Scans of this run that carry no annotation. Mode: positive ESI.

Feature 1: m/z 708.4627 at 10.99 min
strong (>30%): 708.464
medium (5-30%): 133.087
weak (<5%): 144.075 166.091 177.112 188.101 309.279 311.293 323.254 325.276 333.191 705.509 706.483 706.601

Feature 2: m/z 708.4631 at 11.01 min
strong (>30%): 708.463
medium (5-30%): 133.086 309.277
weak (<5%): 144.076 166.091 177.111 311.292 325.272 705.508 706.505

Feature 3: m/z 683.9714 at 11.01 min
strong (>30%): 133.087 144.076 166.089 177.113 188.101 221.146 283.264 297.240 311.294 325.272 333.185 377.214

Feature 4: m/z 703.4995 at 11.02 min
strong (>30%): 703.494
medium (5-30%): 133.087 144.077 177.110 184.072 283.264 311.292

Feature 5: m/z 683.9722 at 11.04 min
strong (>30%): 133.086 144.076 166.091 177.113 188.103 232.127 283.263 297.236 311.294 325.271 421.241
medium (5-30%): 117.092 377.213

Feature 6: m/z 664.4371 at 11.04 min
strong (>30%): 664.437
weak (<5%): 133.086 144.078 166.089 188.099 311.292 377.214 421.235 661.472 662.479

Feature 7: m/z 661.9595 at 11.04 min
strong (>30%): 659.470
medium (5-30%): 133.086 144.076 166.090 177.112 188.101 221.137 289.164 421.240

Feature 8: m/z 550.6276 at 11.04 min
strong (>30%): 550.628
medium (5-30%): 298.347
weak (<5%): 227.196

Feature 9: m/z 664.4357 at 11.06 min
strong (>30%): 664.436
weak (<5%): 133.086 144.076 166.089 177.113 221.136 269.243 311.288 377.216 421.232 657.362 661.481 662.484

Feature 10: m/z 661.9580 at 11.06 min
strong (>30%): 166.088 177.110 188.101 659.466
medium (5-30%): 133.087 144.076 221.136 333.185 375.202 377.214 421.240 657.370

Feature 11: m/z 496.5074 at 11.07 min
strong (>30%): 311.294 496.507
medium (5-30%): 186.219 312.297
weak (<5%): 283.262

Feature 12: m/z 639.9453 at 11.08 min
strong (>30%): 133.085 144.076 177.111 221.137 253.216 255.229 309.279
medium (5-30%): 166.089 188.102 254.217 281.244 287.150 307.260 310.280 333.189 377.213 421.234

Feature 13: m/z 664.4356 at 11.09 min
strong (>30%): 664.436
medium (5-30%): 177.107 269.244 311.292 662.548

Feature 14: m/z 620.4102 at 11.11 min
strong (>30%): 620.410
medium (5-30%): 144.076
weak (<5%): 133.085 166.087 177.113 221.138 377.214 421.236 455.246 501.342 511.207 613.341 617.460 618.441

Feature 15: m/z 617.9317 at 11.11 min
strong (>30%): 133.085 144.076 166.091 177.112 188.101 333.187 377.215 615.439
medium (5-30%): 221.137 375.197 421.238 499.350 613.332

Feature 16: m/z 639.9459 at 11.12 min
strong (>30%): 133.084 166.090 177.110 253.215 255.232 256.232 281.245 283.263 307.263 308.268 309.276 310.283 333.185 636.550 637.553

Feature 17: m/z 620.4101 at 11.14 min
strong (>30%): 620.410
medium (5-30%): 133.086
weak (<5%): 144.076 166.090 177.113 377.214 421.241 455.239 617.450 618.451

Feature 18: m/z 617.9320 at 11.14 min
strong (>30%): 102.067 133.085 144.077 166.089 177.112 199.095 221.136 289.165 377.216 421.234 615.448

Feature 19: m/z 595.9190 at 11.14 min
strong (>30%): 133.085 144.076 166.090 177.114 255.231 269.248 283.263 377.219
medium (5-30%): 188.101 221.136 311.296 333.184

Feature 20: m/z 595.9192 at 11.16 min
strong (>30%): 133.086 144.073 166.087 177.111 188.103 221.136 241.214 255.231 269.246 377.214 465.270 499.366
medium (5-30%): 178.117 227.200 283.265 311.294 419.230

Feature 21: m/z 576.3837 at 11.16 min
strong (>30%): 576.383
weak (<5%): 133.086 144.074 177.109 377.214 419.224 437.228

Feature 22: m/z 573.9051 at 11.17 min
strong (>30%): 133.084 144.077 166.090 177.113 188.101 221.136 289.158 377.215 569.307 571.414

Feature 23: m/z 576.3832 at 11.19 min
strong (>30%): 576.384
weak (<5%): 133.086 144.075 166.090 177.111 188.102 221.139 377.215 421.246 525.295 537.309

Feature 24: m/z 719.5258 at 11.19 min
strong (>30%): 719.524
medium (5-30%): 184.069

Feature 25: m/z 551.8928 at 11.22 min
strong (>30%): 133.085 144.076 166.089 177.113 188.101 298.346 377.216
medium (5-30%): 289.166 333.189 421.238 481.254

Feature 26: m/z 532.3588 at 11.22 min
strong (>30%): 532.358
medium (5-30%): 133.085 177.111

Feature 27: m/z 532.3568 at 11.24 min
strong (>30%): 532.356
medium (5-30%): 144.075
weak (<5%): 133.087 166.087 177.110 377.209 421.237 525.278

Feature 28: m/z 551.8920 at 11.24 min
strong (>30%): 133.087 144.074 177.111 298.344 333.186

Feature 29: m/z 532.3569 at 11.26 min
strong (>30%): 532.357
weak (<5%): 133.086 144.075 166.089 177.110 221.141 333.186 421.238 525.286

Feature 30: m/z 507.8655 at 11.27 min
strong (>30%): 133.087 144.077 166.091 177.111 325.305 377.213 421.247 481.261

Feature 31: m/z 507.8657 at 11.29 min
strong (>30%): 133.088 144.076 177.111 333.188

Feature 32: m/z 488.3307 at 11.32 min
strong (>30%): 488.333
medium (5-30%): 177.110 206.187 481.259

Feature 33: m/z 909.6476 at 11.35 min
strong (>30%): 909.649
weak (<5%): 906.688

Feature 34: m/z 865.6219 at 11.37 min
strong (>30%): 865.623
weak (<5%): 863.531

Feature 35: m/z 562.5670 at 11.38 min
strong (>30%): 281.294 562.566
medium (5-30%): 282.281 283.282 395.221
weak (<5%): 441.356

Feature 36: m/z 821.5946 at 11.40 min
strong (>30%): 821.593
weak (<5%): 177.112

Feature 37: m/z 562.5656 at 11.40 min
strong (>30%): 281.295 282.280 562.565
medium (5-30%): 283.284 395.219 485.379

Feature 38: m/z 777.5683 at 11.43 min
strong (>30%): 777.568
weak (<5%): 133.087 177.109 184.072 775.539

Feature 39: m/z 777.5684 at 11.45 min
strong (>30%): 777.569
weak (<5%): 133.087 184.073

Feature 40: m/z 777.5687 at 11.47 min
strong (>30%): 777.567
weak (<5%): 184.071

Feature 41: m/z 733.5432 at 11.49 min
strong (>30%): 733.542
weak (<5%): 133.088 184.071 309.277

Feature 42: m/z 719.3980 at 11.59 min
strong (>30%): 719.398
medium (5-30%): 599.445

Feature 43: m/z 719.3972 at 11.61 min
strong (>30%): 719.396
medium (5-30%): 717.545

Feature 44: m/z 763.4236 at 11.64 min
strong (>30%): 763.424
medium (5-30%): 184.072 761.576

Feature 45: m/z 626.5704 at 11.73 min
strong (>30%): 255.231 269.246 283.261
medium (5-30%): 256.236 270.248 271.257 284.265 297.275 311.293 623.521 624.528 626.569
weak (<5%): 285.266

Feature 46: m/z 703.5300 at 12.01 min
strong (>30%): 703.532
medium (5-30%): 700.504
weak (<5%): 283.261 701.507

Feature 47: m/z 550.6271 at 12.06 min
strong (>30%): 550.627
medium (5-30%): 298.348

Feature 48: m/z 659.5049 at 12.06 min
strong (>30%): 659.506
medium (5-30%): 336.206
weak (<5%): 283.264 337.212 657.480

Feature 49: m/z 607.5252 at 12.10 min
strong (>30%): 283.262
medium (5-30%): 255.231 284.263 311.295 326.308 607.526
weak (<5%): 312.295 354.337

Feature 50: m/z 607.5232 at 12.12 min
strong (>30%): 283.262
medium (5-30%): 255.231 284.267 311.293 326.306 607.523
weak (<5%): 354.336

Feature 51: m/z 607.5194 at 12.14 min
strong (>30%): 283.262
medium (5-30%): 255.231 284.266 311.292 326.302 607.518
weak (<5%): 354.335

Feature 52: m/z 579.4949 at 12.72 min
strong (>30%): 579.495
medium (5-30%): 326.301
weak (<5%): 164.919

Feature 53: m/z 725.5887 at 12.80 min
strong (>30%): 725.588
weak (<5%): 723.512

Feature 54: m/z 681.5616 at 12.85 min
strong (>30%): 681.564
medium (5-30%): 679.563

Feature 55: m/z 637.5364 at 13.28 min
strong (>30%): 637.537
medium (5-30%): 283.262 311.293
weak (<5%): 284.262 312.296

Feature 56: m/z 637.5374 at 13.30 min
strong (>30%): 637.537
medium (5-30%): 283.262 311.294
weak (<5%): 284.264 312.298

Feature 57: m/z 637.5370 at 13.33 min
strong (>30%): 637.537
medium (5-30%): 283.262 311.293
weak (<5%): 284.266 312.296

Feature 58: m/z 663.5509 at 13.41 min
strong (>30%): 663.552
medium (5-30%): 283.264 309.279 311.292
weak (<5%): 284.263 310.282

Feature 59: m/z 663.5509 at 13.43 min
strong (>30%): 663.551
medium (5-30%): 283.261 309.278 311.291
weak (<5%): 310.279

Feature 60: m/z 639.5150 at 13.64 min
strong (>30%): 283.262 639.516
medium (5-30%): 284.263 311.295 312.293 637.527

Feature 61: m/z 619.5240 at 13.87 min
strong (>30%): 281.246 619.525
medium (5-30%): 282.248 311.294

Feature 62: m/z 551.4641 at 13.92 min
strong (>30%): 551.463
medium (5-30%): 550.624
weak (<5%): 551.636

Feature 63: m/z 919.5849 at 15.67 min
strong (>30%): 919.581

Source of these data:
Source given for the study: Homo sapiens
Mass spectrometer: maXis
Sample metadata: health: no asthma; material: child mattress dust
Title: Mattress Dust
